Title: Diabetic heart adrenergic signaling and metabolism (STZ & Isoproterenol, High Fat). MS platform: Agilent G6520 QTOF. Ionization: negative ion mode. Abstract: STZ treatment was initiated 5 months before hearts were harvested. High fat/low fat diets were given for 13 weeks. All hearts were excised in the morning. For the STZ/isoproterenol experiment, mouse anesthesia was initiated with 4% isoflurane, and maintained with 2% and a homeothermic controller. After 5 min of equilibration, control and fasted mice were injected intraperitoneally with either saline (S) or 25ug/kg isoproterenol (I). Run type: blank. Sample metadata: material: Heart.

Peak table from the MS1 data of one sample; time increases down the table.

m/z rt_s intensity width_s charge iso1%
442.142 1722 5.7e2 9 - -
369.241 1723 7.6e2 37 - -
196.905 1723 7.5e2 21 - -
695.181 1723 7.3e2 26 - -
197.959 1723 6.7e2 34 - -
440.868 1723 5.8e2 25 - -
480.977 1723 5.6e2 5 - -
660.201 1724 1.0e3 24 - -
227.202 1724 8.8e2 23 - -
111.000 1724 5.4e2 11 - -
695.172 1725 8.3e2 16 - -
697.179 1725 5.4e2 21 - -
711.940 1726 6.9e2 66 - -
298.916 1726 6.0e2 23 - -
233.045 1727 9.6e2 58 - -
661.206 1728 6.1e2 9 - -
116.929 1728 5.5e2 38 - -
445.238 1728 5.4e2 7 - -
318.885 1730 6.8e2 81 - -
332.911 1730 5.6e2 10 - -
316.884 1731 8.3e2 8 - -
396.864 1731 7.4e2 27 - -
379.925 1732 5.8e2 11 - -
463.285 1732 5.6e2 12 - -
793.308 1732 5.3e2 15 1 69
337.898 1733 6.2e2 9 - -
480.969 1733 5.3e2 11 - -
155.947 1734 7.7e2 17 - -
330.978 1734 6.6e2 8 - -
177.042 1734 6.0e2 49 - -
789.989 1734 5.6e2 17 - -
465.126 1737 1.1e3 23 - -
174.956 1738 8.3e2 35 - -
157.121 1738 6.5e2 15 - -
873.684 1738 6.3e2 15 - -
289.059 1739 1.2e3 93 - -
234.924 1739 8.8e2 67 - -
984.994 1739 6.4e2 28 - -
280.983 1740 6.1e2 31 - -
282.254 1740 6.1e2 10 - -
269.246 1740 5.8e2 7 - -
288.909 1741 9.7e2 20 - -
829.286 1741 7.6e2 30 - -
727.576 1741 6.8e2 23 - -
227.204 1741 6.2e2 9 - -
280.235 1741 9.3e2 27 - -
722.477 1741 8.5e2 7 - -
338.896 1741 5.6e2 5 - -
138.942 1742 7.5e2 12 - -
1122.020 1743 7.9e2 62 - -
335.902 1743 7.4e2 25 - -
171.102 1743 6.3e2 21 - -
380.977 1744 8.4e2 49 - -
380.904 1744 6.2e2 12 - -
325.029 1744 6.2e2 52 - -
288.912 1746 7.3e2 13 - -
311.169 1747 1.1e3 114 - -
232.999 1747 6.6e2 4 - -
722.467 1748 9.9e2 20 - -
443.129 1749 8.1e2 12 - -
728.581 1749 5.8e2 28 - -
285.097 1749 5.6e2 12 - -
316.880 1750 8.3e2 17 - -
390.307 1750 7.0e2 30 - -
673.469 1750 6.2e2 8 - -
746.479 1750 5.6e2 6 - -
242.962 1750 5.4e2 8 - -
321.209 1750 5.4e2 4 - -
199.171 1751 6.2e2 17 - -
280.902 1751 6.1e2 9 - -
325.035 1751 5.4e2 9 - -
259.922 1752 1.1e3 44 - -
746.967 1752 5.7e2 17 - -
727.566 1752 5.7e2 19 - -
156.948 1752 5.6e2 32 - -
337.900 1753 7.2e2 41 - -
130.993 1753 7.0e2 13 - -
316.883 1754 8.1e2 14 - -
282.251 1754 7.7e2 17 - -
396.865 1754 6.5e2 17 - -
171.137 1754 5.5e2 11 - -
991.953 1755 8.6e2 16 - -
873.674 1755 7.2e2 19 - -
275.110 1756 6.2e2 8 - -
430.975 1757 9.5e2 27 - -
196.909 1757 6.7e2 9 - -
136.892 1757 6.6e2 22 - -
177.038 1757 5.4e2 7 - -
691.976 1759 6.4e2 55 - -
174.955 1759 6.1e2 18 - -
673.484 1759 6.0e2 12 - -
343.999 1761 7.6e2 14 - -
311.171 1762 1.0e3 10 - -
293.179 1763 1.1e3 57 - -
465.127 1763 9.9e2 15 - -
173.957 1764 8.3e2 11 - -
330.859 1764 5.3e2 8 - -
196.904 1765 7.7e2 30 - -
302.927 1765 6.8e2 24 - -
442.136 1765 5.9e2 35 - -
581.955 1765 5.8e2 11 - -
298.913 1766 6.4e2 18 - -
440.871 1766 6.0e2 71 - -
392.294 1766 5.5e2 17 - -
227.201 1768 1.2e3 79 - -
173.960 1768 7.3e2 15 - -
318.880 1768 7.1e2 14 - -
136.893 1768 5.3e2 17 - -
728.573 1769 7.3e2 21 - -
156.950 1769 6.1e2 13 - -
285.096 1770 6.3e2 17 - -
635.201 1770 6.0e2 9 - -
830.288 1771 1.2e3 21 - -
330.291 1771 9.9e2 35 - -
599.239 1771 5.4e2 15 - -
406.160 1772 9.8e2 62 - -
316.880 1772 7.6e2 26 - -
873.676 1773 8.6e2 28 - -
174.060 1773 6.6e2 30 - -
339.198 1773 5.8e2 23 - -
280.239 1774 8.2e2 13 - -
748.979 1774 6.2e2 21 - -
390.313 1775 9.1e2 23 - -
282.254 1775 8.7e2 11 - -
196.909 1775 6.7e2 9 - -
726.572 1776 1.1e3 50 - -
293.180 1776 9.5e2 5 - -
723.476 1776 8.1e2 36 - -
465.136 1776 7.9e2 7 - -
285.099 1776 7.4e2 25 - -
380.904 1776 7.3e2 9 - -
242.961 1776 6.4e2 7 - -
230.984 1776 6.0e2 15 - -
466.123 1776 5.8e2 14 - -
259.921 1777 1.1e3 127 - -
325.185 1778 1.2e3 73 - -
673.483 1778 7.2e2 30 - -
423.228 1778 6.5e2 20 - -
875.229 1778 6.3e2 24 - -
314.906 1779 7.4e2 77 - -
318.882 1779 7.3e2 113 - -
759.982 1780 5.8e2 52 - -
693.978 1780 5.4e2 9 - -
480.971 1781 6.7e2 25 - -
380.974 1782 8.5e2 29 - -
280.905 1782 7.8e2 43 - -
336.327 1783 8.7e2 13 - -
332.860 1783 5.3e2 22 - -
272.883 1784 8.3e2 51 - -
260.920 1784 8.1e2 66 - -
396.866 1784 5.7e2 16 - -
171.136 1785 6.1e2 11 - -
789.990 1785 5.6e2 70 - -
247.053 1786 8.0e2 10 - -
778.580 1786 6.5e2 56 - -
174.062 1786 6.0e2 10 - -
339.205 1786 6.0e2 8 - -
280.238 1788 8.0e2 36 - -
120.039 1788 7.9e2 39 - -
773.495 1789 6.1e2 13 - -
330.915 1789 5.9e2 7 - -
327.230 1789 5.6e2 11 - -
330.975 1790 7.1e2 9 - -
875.684 1790 5.7e2 43 - -
746.473 1791 9.4e2 46 - -
285.102 1792 7.2e2 8 - -
777.588 1792 5.4e2 8 - -
130.088 1793 6.0e2 50 - -
480.973 1793 5.8e2 30 - -
358.883 1793 5.3e2 13 - -
233.045 1794 9.8e2 9 - -
795.477 1794 7.2e2 47 - -
210.931 1794 5.7e2 20 - -
807.225 1794 5.6e2 9 - -
282.254 1794 5.5e2 15 - -
188.939 1795 6.1e2 30 - -
330.921 1796 8.9e2 11 - -
465.129 1796 8.4e2 8 - -
292.889 1796 6.1e2 20 - -
284.268 1797 8.5e2 38 - -
392.289 1797 7.4e2 39 - -
637.212 1797 6.1e2 17 - -
275.107 1798 9.7e2 70 - -
330.971 1800 6.4e2 8 - -
684.454 1800 5.4e2 9 - -
116.928 1801 6.0e2 38 - -
176.895 1801 5.8e2 10 - -
269.248 1801 5.8e2 15 - -
966.007 1802 6.8e2 11 - -
241.217 1803 9.3e2 105 - -
138.941 1803 6.5e2 74 - -
465.130 1804 1.1e3 11 1 29
380.903 1806 7.7e2 17 - -
280.981 1806 7.7e2 16 - -
469.946 1806 5.6e2 62 - -
380.975 1807 8.6e2 27 - -
581.959 1807 6.7e2 57 - -
731.474 1807 5.8e2 51 - -
330.976 1810 8.0e2 14 - -
280.903 1810 7.6e2 80 - -
